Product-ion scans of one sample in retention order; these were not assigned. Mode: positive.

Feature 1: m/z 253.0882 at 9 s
59.0623;40,
116.9676;66,
134.9781;5,
195.0351;100,
253.0889;9

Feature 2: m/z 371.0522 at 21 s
73.0370;14,
86.0980;9,
111.0452;14,
133.0814;8,
147.1202;12,
150.0732;16,
195.0384;55,
267.0027;11,
268.2599;100,
268.2841;11,
329.0050;9,
353.2080;25,
354.2087;25,
354.2618;12

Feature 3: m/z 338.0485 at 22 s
71.0376;12,
73.0363;4,
88.0647;17,
90.0598;5,
124.0370;4,
177.0437;100,
179.0397;92,
196.0624;5,
230.0477;5,
232.0427;9,
283.0447;7,
285.0466;16,
303.0827;3

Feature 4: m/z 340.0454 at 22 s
71.0401;12,
73.0363;7,
88.0643;8,
90.0600;9,
114.8917;6,
170.8554;4,
176.0660;12,
177.0428;42,
179.0398;100,
181.0388;50,
279.9612;5,
285.0470;5,
287.0341;10,
287.0480;5

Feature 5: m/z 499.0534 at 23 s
112.8980;100,
136.9395;41,
201.9315;40,
220.9372;26,
236.9009;32,
260.7614;42,
260.9314;26,
268.8232;59,
276.8985;29,
286.7700;28,
318.7295;29,
318.9242;35,
407.7560;51,
409.7559;90

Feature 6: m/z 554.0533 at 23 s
112.8962;100,
192.0566;49,
201.9318;25,
207.9872;37,
241.9981;24,
292.8819;47,
294.8654;61,
320.7231;21,
357.8698;37,
357.9679;22,
373.8371;68,
381.9069;23,
389.9807;23,
455.8387;33

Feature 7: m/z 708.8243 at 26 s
136.9397;31,
218.9431;18,
234.9170;61,
316.9207;66,
332.8953;66,
414.8969;55,
430.8741;12,
512.8735;91,
528.8453;19,
610.8509;100,
626.8232;4,
708.8187;61

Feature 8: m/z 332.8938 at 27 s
136.9405;100,
234.9177;58,
332.8948;16

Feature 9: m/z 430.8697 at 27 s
136.9402;95,
234.9173;100,
332.8944;67,
430.8701;9

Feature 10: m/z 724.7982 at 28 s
136.9409;21,
234.9173;70,
332.8922;100,
332.9182;6,
430.8664;19,
528.8472;85,
566.8128;9,
626.7339;4,
626.8194;82,
626.8771;3,
626.9362;3,
630.8569;4

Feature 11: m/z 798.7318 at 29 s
234.9161;20,
308.8422;26,
308.8547;26,
310.8449;13,
332.8892;67,
406.8250;15,
406.8337;17,
504.8008;71,
602.7811;100,
604.7313;15,
616.6907;15,
640.7429;19,
739.4655;52,
798.7220;72

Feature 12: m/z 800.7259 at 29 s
176.8730;24,
308.8476;13,
310.8508;38,
332.8934;36,
446.7686;39,
504.8175;14,
506.7950;60,
602.7704;26,
604.7804;100,
642.7216;27,
674.8670;16,
680.7515;12,
740.7131;56,
800.7322;35

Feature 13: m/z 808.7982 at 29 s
234.9155;43,
332.8948;59,
334.8968;59,
414.9024;33,
512.8635;61,
514.8590;44,
514.8826;40,
530.8374;62,
552.8043;33,
612.8422;66,
628.8097;41,
650.7951;71,
710.8188;54,
748.7560;100

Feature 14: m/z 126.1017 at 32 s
67.0436;16,
68.0515;21,
80.0493;3,
81.0467;10,
82.0682;5,
96.0678;6,
97.0751;6,
109.0774;100,
126.1040;70

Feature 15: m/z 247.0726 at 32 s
55.0564;2,
91.0575;8,
114.8932;3,
121.0047;4,
121.0978;2,
128.0643;3,
129.0648;4,
155.0163;6,
203.0041;4,
205.1553;4,
212.1343;5,
229.1551;4,
230.1411;4,
247.0746;100

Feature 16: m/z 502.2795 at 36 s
70.0671;1,
88.0770;26,
119.0858;12,
135.0804;3,
281.1393;2,
295.1180;1,
397.2043;1,
415.2108;23,
502.2782;100

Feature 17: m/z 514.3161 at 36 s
55.0567;1,
83.0869;3,
100.1134;33,
119.0859;15,
135.0803;3,
281.1396;3,
415.2100;24,
512.6721;2,
514.3141;100

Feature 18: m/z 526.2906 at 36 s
95.0614;15,
112.0882;100,
327.2075;6,
526.2892;74

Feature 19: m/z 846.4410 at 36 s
119.0863;12,
135.0809;3,
281.1384;7,
415.2106;100,
432.2373;45,
846.4395;18

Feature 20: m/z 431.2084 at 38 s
109.0627;6,
116.9690;28,
119.0848;29,
120.0891;12,
133.0640;100,
134.9792;8,
135.0820;9,
151.0737;11,
195.0357;77,
237.0818;80,
279.1206;40,
297.1147;8,
297.1337;30,
415.2095;31

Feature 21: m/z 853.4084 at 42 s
437.1927;62,
438.1957;100,
439.1991;62,
853.4017;52

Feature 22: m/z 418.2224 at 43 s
119.0864;66,
120.0896;65,
121.0928;21,
122.0945;4,
135.0817;8,
136.0835;7,
137.0872;3,
236.1543;3,
383.2234;4,
383.2731;3,
383.3160;4,
401.2286;3,
401.2836;3,
418.2200;100

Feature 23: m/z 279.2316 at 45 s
67.0563;8,
81.0710;5,
95.0879;6,
98.9762;100,
149.0239;40,
158.9976;97,
159.0326;31,
173.0513;5,
177.0423;5,
201.0472;59,
219.0179;13,
219.0556;19,
219.0890;5,
279.2330;27

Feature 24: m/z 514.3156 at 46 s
55.0569;1,
83.0873;4,
100.1135;38,
119.0860;18,
135.0808;5,
281.1387;3,
415.2117;29,
512.6763;1,
514.3143;100

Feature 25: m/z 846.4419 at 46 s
119.0865;11,
281.1385;6,
415.2108;100,
432.2379;35,
846.4385;12

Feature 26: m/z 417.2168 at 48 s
107.0854;3,
119.0861;73,
120.0891;52,
121.0924;12,
135.0805;10,
136.0846;7,
137.0873;2,
282.1422;3,
283.1432;4,
417.2155;100

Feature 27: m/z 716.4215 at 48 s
119.0849;7,
207.1732;10,
225.1805;7,
285.1836;26,
302.2133;100,
302.2358;13,
415.2123;45,
432.2369;8,
437.1843;19,
438.1926;27,
439.1895;17,
619.4308;12,
656.0901;10,
716.4108;89

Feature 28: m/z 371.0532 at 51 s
60.0831;9,
85.0300;100,
86.0336;19,
116.9691;5,
135.1182;5,
144.1025;7,
191.1798;5,
192.1833;6,
195.0368;10,
209.1909;6,
210.1934;6,
311.2239;16,
312.2260;32,
371.0553;12

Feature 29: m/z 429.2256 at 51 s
59.0639;10,
119.0870;46,
133.1024;40,
309.1723;8,
313.1152;14,
318.9173;7,
327.1781;5,
369.1732;7,
369.1915;19,
371.0570;8,
371.2837;6,
371.2924;4,
383.3282;17,
429.2312;100

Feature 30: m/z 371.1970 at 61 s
59.0624;100,
85.0287;23,
86.0338;5,
116.9676;4,
144.1029;5,
195.0350;10,
268.2631;29,
279.2287;4,
311.2168;4,
312.2254;11,
329.0062;4,
353.2691;7,
371.1938;50

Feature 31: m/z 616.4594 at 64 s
89.0612;3,
133.0854;6,
177.1136;4,
221.1366;2,
273.2464;2,
339.2904;12,
422.3196;5,
459.2679;2,
459.2863;4,
557.1611;3,
599.3056;2,
599.3367;3,
599.4342;11,
616.4600;100

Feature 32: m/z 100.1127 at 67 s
53.0406;4,
55.0571;100,
83.0876;71,
100.1140;52

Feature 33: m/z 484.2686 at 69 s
88.0774;31,
119.0854;8,
133.0846;7,
135.0801;3,
185.1971;3,
263.1261;84,
327.2006;14,
371.1690;3,
397.2039;83,
467.3548;18,
484.2706;100

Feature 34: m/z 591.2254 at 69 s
116.9679;9,
133.0835;5,
195.0361;100,
313.2385;7,
531.2245;4,
582.3874;6,
591.2215;20

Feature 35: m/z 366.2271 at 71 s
83.0881;8,
88.0768;100,
100.1142;32,
100.1274;6,
119.0845;8,
149.0214;9,
267.1697;15,
279.0964;22,
331.2596;6,
331.2728;6,
348.2868;16,
349.2680;8,
349.2809;29,
366.2252;25

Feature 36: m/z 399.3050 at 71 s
57.0720;9,
60.0832;10,
83.0855;5,
85.0298;100,
86.0326;22,
101.0963;8,
144.1018;9,
199.0723;52,
220.2143;5,
238.2236;6,
284.1966;5,
299.1624;82,
339.2501;6,
340.2567;32

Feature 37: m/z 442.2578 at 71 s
69.0350;5,
85.0302;28,
107.0849;5,
119.0847;14,
129.0573;5,
133.1083;4,
135.0818;7,
145.0520;6,
245.2253;4,
263.1277;100,
318.9349;4,
397.2016;92,
425.2598;10,
442.2599;37

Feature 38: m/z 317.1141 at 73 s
196.9139;6,
196.9234;12,
196.9564;10,
214.9556;3,
254.9787;9,
256.9683;76,
264.2404;4,
282.2460;10,
317.1164;100

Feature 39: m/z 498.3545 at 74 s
100.1126;6,
173.1509;5,
199.0735;13,
299.1641;23,
372.9752;10,
399.2495;100,
481.3611;4,
481.3778;5,
498.3557;50

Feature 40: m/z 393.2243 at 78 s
121.1016;5,
123.1170;4,
124.1162;4,
149.0216;9,
247.2380;7,
248.2474;14,
265.2507;15,
266.2574;45,
283.2657;4,
284.2643;13,
340.2913;65,
357.2961;9,
358.3016;100,
376.3161;19

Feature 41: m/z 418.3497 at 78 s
100.1171;2,
116.9733;3,
151.1092;1,
301.1649;3,
355.2851;12,
358.2423;2,
383.2866;11,
383.3336;2,
401.1983;4,
401.2176;2,
401.2478;5,
401.2641;7,
401.2995;5,
418.3502;100

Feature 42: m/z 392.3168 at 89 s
100.1126;11,
121.1014;4,
135.1164;4,
247.2415;15,
265.2523;34,
283.2623;6,
339.2884;41,
357.2963;100,
375.3084;19,
392.3156;27

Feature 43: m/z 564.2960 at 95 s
119.0871;52,
133.0620;10,
195.0383;12,
203.0985;3,
235.1502;4,
279.1224;16,
331.1472;15,
413.1953;25,
443.1977;8,
504.2329;7,
504.2551;4,
547.2679;100,
564.2955;50

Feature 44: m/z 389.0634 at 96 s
116.9675;29,
134.9777;4,
195.0354;100,
371.0535;18,
389.0631;7

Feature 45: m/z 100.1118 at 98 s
53.0424;6,
55.0573;100,
83.0874;72,
100.1151;51

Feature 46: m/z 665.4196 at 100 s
133.0888;2,
217.0170;15,
293.1764;3,
351.2316;5,
411.0483;16,
496.3394;1,
497.3307;1,
497.3541;2,
547.4019;2,
585.4849;3,
605.2231;2,
605.2961;3,
605.3566;2,
665.4222;100

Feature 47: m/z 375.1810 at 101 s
59.0632;1,
100.1110;4,
217.0164;10,
249.1151;3,
256.9522;5,
256.9658;1,
293.1653;4,
293.1789;13,
314.9823;26,
315.0033;3,
315.1639;13,
315.1786;7,
375.1806;100

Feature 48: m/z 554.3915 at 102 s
184.0726;13,
478.3279;7,
496.3389;100,
554.3917;10

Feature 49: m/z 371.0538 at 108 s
59.0616;43,
116.9681;42,
134.9753;16,
152.9878;7,
159.0144;7,
165.0885;7,
195.0344;97,
228.1281;12,
268.2618;16,
295.0069;9,
310.9837;9,
328.9965;16,
329.0196;16,
371.0550;100

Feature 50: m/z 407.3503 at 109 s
89.0609;11,
91.0525;7,
133.0821;4,
149.0387;9,
167.0610;6,
208.0348;20,
223.0559;10,
239.1476;50,
240.0848;11,
282.0467;20,
298.0790;24,
347.1847;100,
347.2028;46,
349.3288;13

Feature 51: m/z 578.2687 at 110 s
457.2020;100,
475.2106;13,
518.2541;87

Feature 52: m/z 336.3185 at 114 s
89.0608;26,
133.0863;8,
151.0961;100,
301.2876;3,
319.2863;39,
336.3185;37

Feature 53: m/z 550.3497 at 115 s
119.0855;4,
124.9995;2,
149.0219;2,
184.0730;56,
207.0652;2,
237.1629;2,
399.1794;10,
475.2135;3,
533.2521;27,
550.3498;100

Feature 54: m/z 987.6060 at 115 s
339.2882;9,
367.2840;28,
427.0083;7,
462.2939;8,
480.3076;45,
508.3006;25,
522.3564;1,
523.3642;1,
707.2523;20,
987.5988;100

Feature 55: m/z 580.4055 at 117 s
184.0730;12,
457.2030;4,
481.3164;3,
504.3475;6,
518.2527;4,
522.3548;100,
580.4070;12

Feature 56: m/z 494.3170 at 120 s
116.9683;14,
195.0359;100,
282.2784;6,
300.2895;5,
494.3165;16

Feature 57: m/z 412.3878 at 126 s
59.0631;100,
100.1126;50,
109.0753;10,
126.1012;4,
148.8896;7,
150.0208;5,
217.0161;4,
218.0191;14,
232.9841;41,
250.9973;5,
292.9969;22,
293.0141;12,
352.0393;12,
412.3925;90

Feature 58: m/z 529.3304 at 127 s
104.1064;8,
217.0123;5,
328.2047;10,
329.2191;5,
330.2054;8,
468.2711;6,
469.2688;5,
470.2723;26,
492.3428;13,
492.3576;5,
499.7829;8,
499.7940;5,
512.1822;10,
529.3337;100

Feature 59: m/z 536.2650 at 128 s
149.1290;4,
161.9617;10,
184.0743;13,
265.2527;7,
353.2436;4,
357.2932;15,
415.1907;73,
433.2005;18,
451.2285;6,
476.2465;100,
494.2523;5,
501.3302;8,
518.3580;5,
536.2681;61

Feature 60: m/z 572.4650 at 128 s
90.0663;7,
184.0713;7,
371.2027;5,
372.2271;16,
373.2339;29,
378.3048;4,
415.1930;8,
512.2372;6,
513.2951;6,
531.1642;82,
536.2649;7,
536.2993;4,
555.4521;16,
572.4595;100

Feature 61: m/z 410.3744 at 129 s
59.0632;51,
149.0233;23,
167.0324;2,
261.1476;3,
393.2240;7,
393.3264;2,
410.3744;100

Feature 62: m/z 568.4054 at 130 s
184.0730;11,
374.3016;4,
492.3458;7,
510.3530;100,
568.4092;8

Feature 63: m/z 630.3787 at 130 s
100.1133;13,
119.0863;13,
133.0650;3,
263.1286;6,
307.1190;2,
397.2003;7,
411.1802;3,
531.2732;39,
628.3609;1,
630.3765;100

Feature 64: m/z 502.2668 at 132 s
161.9637;4,
179.9745;2,
236.0198;2,
292.2968;3,
310.3120;2,
339.2860;3,
441.2045;46,
459.2147;4,
459.2365;6,
485.3458;3,
502.2615;100

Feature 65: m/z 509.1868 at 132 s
104.1079;21,
105.1115;4,
125.0000;4,
175.0225;3,
184.0737;12,
185.0768;5,
223.0501;14,
279.1163;4,
321.0345;8,
368.2883;6,
397.0597;3,
448.2287;8,
453.1222;21,
509.1847;100

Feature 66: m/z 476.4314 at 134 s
100.1132;30,
133.0891;3,
295.1925;46,
296.1960;80,
313.2033;8,
314.2100;10,
355.2206;10,
356.2222;36,
374.2600;2,
416.2583;12,
416.2888;3,
459.2619;4,
459.2921;6,
476.4305;100

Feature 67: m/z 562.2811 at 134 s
161.9603;4,
379.2464;3,
441.2078;79,
459.2186;12,
502.2586;100,
531.2756;4,
562.2822;23

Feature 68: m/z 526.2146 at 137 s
184.0725;9,
186.0760;3,
223.0536;4,
279.1176;3,
321.0285;4,
327.2016;6,
397.0610;4,
453.1181;15,
509.1825;100

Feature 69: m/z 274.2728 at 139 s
83.0889;26,
116.9708;47,
119.0828;31,
123.0833;64,
145.0549;52,
201.0455;82,
201.1806;61,
203.1814;20,
221.1171;64,
239.1296;100,
239.2260;22,
257.1030;69,
257.1867;23,
257.2705;23

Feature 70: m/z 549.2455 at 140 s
119.0863;24,
120.0899;10,
133.0670;5,
195.0364;3,
232.9839;7,
263.1285;6,
264.1324;4,
355.2833;13,
398.2028;7,
412.1886;4,
489.2232;24,
532.2773;100

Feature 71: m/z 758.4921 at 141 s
184.0782;12,
281.0548;10,
341.0184;8,
429.0745;6,
429.1095;4,
441.2079;62,
459.2130;3,
459.2292;11,
502.2615;100,
503.1057;7,
696.3029;6,
698.3210;5

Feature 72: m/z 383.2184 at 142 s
83.0496;16,
119.0858;100,
135.0206;11,
135.0868;7,
147.1188;14,
159.0208;10,
211.0520;8,
267.1177;8,
301.2105;21,
323.1668;7,
323.1761;7,
323.2802;9,
327.1339;33,
353.1890;8

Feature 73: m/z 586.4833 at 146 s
89.0605;3,
133.0857;5,
134.0900;2,
135.0934;1,
177.1133;4,
178.1152;2,
195.0380;1,
371.2304;6,
372.2334;13,
373.2350;16,
524.2440;1,
526.3438;5,
569.4490;4,
586.4796;100

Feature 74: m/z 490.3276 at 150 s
79.0530;1,
119.0841;1,
155.0168;1,
295.9992;2,
318.3153;12,
321.2023;3,
321.2317;2,
336.3290;12,
371.2198;3,
416.2912;12,
416.3119;2,
472.3187;12,
472.3644;1,
490.3315;100

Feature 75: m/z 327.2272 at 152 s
62.0607;1,
98.9867;1,
151.0522;1,
152.0569;1,
153.0701;2,
215.0218;3,
228.0942;2,
229.1026;1,
251.0597;1,
309.2833;1,
310.2831;2,
327.2276;100

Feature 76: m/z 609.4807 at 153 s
327.2264;100,
415.2086;13,
609.4833;13

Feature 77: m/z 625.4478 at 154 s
104.1058;3,
195.0349;2,
237.0844;2,
323.2113;1,
343.2048;7,
371.2242;6,
524.3671;2,
525.3678;1,
526.3712;7,
527.3657;1,
527.3981;2,
565.2554;19,
565.3300;1,
625.4457;100

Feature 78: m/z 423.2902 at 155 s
56.9679;7,
127.1177;8,
149.0192;9,
184.0690;6,
195.0380;10,
282.1625;24,
314.2762;17,
321.2083;43,
322.2128;100,
323.2316;39,
382.2447;9,
388.3150;39,
406.3295;6,
406.3551;12

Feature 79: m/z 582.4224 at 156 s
184.0740;11,
459.2185;3,
506.3581;4,
520.2608;7,
524.3704;100

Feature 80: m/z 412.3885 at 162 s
59.0628;71,
100.1108;10,
151.0302;3,
217.0182;23,
218.0204;17,
220.2038;2,
232.9825;12,
293.0050;17,
352.0338;14,
353.2632;44,
412.3905;100

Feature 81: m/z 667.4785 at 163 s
133.0856;4,
177.1133;3,
337.2929;100,
563.2791;4,
658.9597;14,
667.4786;74

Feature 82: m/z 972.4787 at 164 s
581.2418;18,
637.3053;100,
654.3293;23,
972.4821;15

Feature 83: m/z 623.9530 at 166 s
71.0881;2,
89.0594;3,
133.0858;7,
175.1010;3,
177.1157;3,
221.1381;2,
252.1680;4,
309.1955;3,
357.3290;3,
502.8107;2,
503.3172;2,
614.9337;3,
615.4410;16,
623.9534;100

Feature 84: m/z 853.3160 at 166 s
217.0174;28,
353.2618;4,
357.7448;2,
522.8796;5,
659.2873;56,
853.3074;100

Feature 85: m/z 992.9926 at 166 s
355.3464;8,
384.2410;12,
637.2999;74,
659.2776;43,
659.2964;24,
660.2742;11,
660.3057;51,
661.2805;91,
661.3091;32,
661.5263;5,
662.2959;100,
662.3524;22,
662.5198;38,
695.3753;42

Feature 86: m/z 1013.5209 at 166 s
353.2667;100,
376.3165;18,
377.3196;18,
517.3973;9,
637.2756;8,
637.3109;32,
654.3254;15,
682.3440;7,
682.5374;9,
683.3571;14,
683.5454;62,
736.3924;16,
736.4216;24,
821.9243;15

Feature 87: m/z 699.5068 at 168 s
295.1947;42,
313.2070;5,
351.2252;3,
369.2393;55,
369.3015;3,
387.2430;29,
429.2644;3,
461.2763;5,
534.3660;3,
607.4625;31,
625.4711;35,
639.3181;9,
639.4875;8,
699.5090;100

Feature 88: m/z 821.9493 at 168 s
491.3971;6,
581.2404;17,
637.2997;52,
637.3239;25,
639.2859;4,
654.3155;4,
654.3452;7,
656.8138;10,
659.2875;100,
660.2886;9,
762.5183;3,
821.9561;6

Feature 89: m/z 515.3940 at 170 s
131.0007;10,
184.9909;4,
223.0502;13,
231.1437;8,
231.1555;9,
295.1972;24,
313.2690;6,
350.2546;100,
353.2668;7,
387.2438;14,
395.2536;5,
455.2235;15,
455.2630;8,
515.3954;93

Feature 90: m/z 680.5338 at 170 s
239.2362;14,
240.2401;15,
313.2733;67,
314.2769;74,
315.2770;42,
331.2851;67,
332.2881;100,
333.2903;62,
348.3101;36,
349.3133;55,
350.2575;69,
350.3182;35,
515.3979;83,
680.5407;7

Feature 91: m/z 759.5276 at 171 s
295.1941;29,
313.2046;4,
369.2297;10,
387.2399;6,
429.2516;100,
607.4592;8,
625.4688;9,
699.5073;34,
759.5289;78

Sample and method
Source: Mus musculus
Time: 36 weeks of age
Method: QTOF positive mode
Treatment: control diet
Genotype: db/+ heterozygote
Material: sciatic nerve
Strain: BKS (C57BLKS/J)
Dataset: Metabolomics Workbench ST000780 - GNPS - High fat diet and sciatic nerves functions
